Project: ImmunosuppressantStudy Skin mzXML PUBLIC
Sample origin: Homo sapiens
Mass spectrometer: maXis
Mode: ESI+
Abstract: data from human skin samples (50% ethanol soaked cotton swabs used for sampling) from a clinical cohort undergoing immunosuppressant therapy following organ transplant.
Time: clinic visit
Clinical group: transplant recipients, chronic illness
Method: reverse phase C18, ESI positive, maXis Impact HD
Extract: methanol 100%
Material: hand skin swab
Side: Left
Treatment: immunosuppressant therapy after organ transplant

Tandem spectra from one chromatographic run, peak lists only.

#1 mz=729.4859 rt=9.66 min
M/Z|relative abundance
283.2638|100
727.5700|44
284.2673|22
377.2145|4

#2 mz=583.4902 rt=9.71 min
M/Z|relative abundance
583.4898|100
581.4737|14
227.1977|12
255.2308|12
253.2083|12
309.2816|12
141.1261|9
199.1712|8
211.1366|8
123.1172|7
327.1964|7
256.2489|7
119.0915|7
187.0576|7
283.2366|7
310.2830|7
392.3647|7
109.1004|6
127.0369|6
462.3229|6
271.1653|6
477.0090|6
547.2857|6
369.1915|6
255.0745|6
283.2723|6
233.1164|5
303.2007|5
254.2095|5
368.9496|5
581.3654|5
331.2259|4

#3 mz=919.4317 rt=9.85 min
M/Z|relative abundance
133.0862|100
207.1061|75
119.0525|74
163.0788|68
251.1317|56
147.0480|52
89.0600|47
177.1124|44
189.0946|36
167.0557|31
239.0951|28
299.0603|23
115.0752|20
221.1398|19
159.1027|19
233.1210|19
355.0710|18
225.0439|15
145.0685|15
148.0493|14
300.0624|14
175.0965|12
231.1421|11
919.4227|11
165.0596|11
252.1374|11
134.0914|11
359.0263|10

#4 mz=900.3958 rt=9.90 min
M/Z|relative abundance
900.3937|100
133.0855|18
207.1056|11
89.0591|10
897.6733|9
119.0522|8
147.0475|8
177.1131|7
189.0956|5
898.6817|5
145.0690|5
283.2646|5
239.0965|5
167.0547|4
163.0793|4
356.0777|4
221.0881|4
613.3998|4
225.0434|3
159.1034|3
251.1304|3
252.1322|3
897.4130|3
299.0641|3
897.9153|3

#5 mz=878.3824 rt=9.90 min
M/Z|relative abundance
878.3804|100
119.0530|9
133.0859|9
239.0972|7
251.1320|6
207.1064|6
163.0794|6
147.0474|6
177.1138|4
167.0560|4
283.2631|4
89.0588|4
844.0873|3
115.0768|3
149.0459|3
208.1079|3
165.0750|2
145.0680|2
240.0995|2
134.0886|2
355.0728|2
117.0957|2
121.0485|2

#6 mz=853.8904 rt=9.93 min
M/Z|relative abundance
133.0861|100
207.1046|94
147.0479|82
119.0523|68
163.0789|63
177.1128|62
251.1318|60
189.0950|49
239.0956|43
283.2624|35
89.0602|32
221.1387|28
167.0567|28
309.2776|28
164.0818|26
115.0769|26
145.0670|26
159.0998|26
149.0457|25
225.0452|24
121.0313|23
299.0646|22
311.2959|21
191.0766|21
241.0914|21
359.0281|20

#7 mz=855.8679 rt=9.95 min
M/Z|relative abundance
855.8674|100
147.0479|14
133.0856|10
311.2885|9
283.2654|9
119.0532|8
177.1128|8
309.2740|7
853.6614|7
207.1059|7
239.0953|6
854.2281|6
851.7806|5
284.2667|5
189.0986|5
251.1306|4
840.2650|4
852.0215|4
163.0758|4
145.0695|4
159.0977|3
313.2708|3

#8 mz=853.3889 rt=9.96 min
M/Z|relative abundance
851.5278|100
283.2625|96
89.0604|64
851.7836|60
226.9527|57
311.2943|56
851.0206|51
133.0874|50
147.0501|43
119.0524|42
251.1361|39
309.2832|39
299.0670|37
818.0078|34
851.2860|34
832.2833|34
821.0472|31
284.2681|30
145.0655|29
577.4432|29
850.7697|28
625.8746|27
841.0294|27
333.1974|27
377.2097|27
239.0950|26
825.5465|26
837.2660|26
839.9874|26
851.1584|25
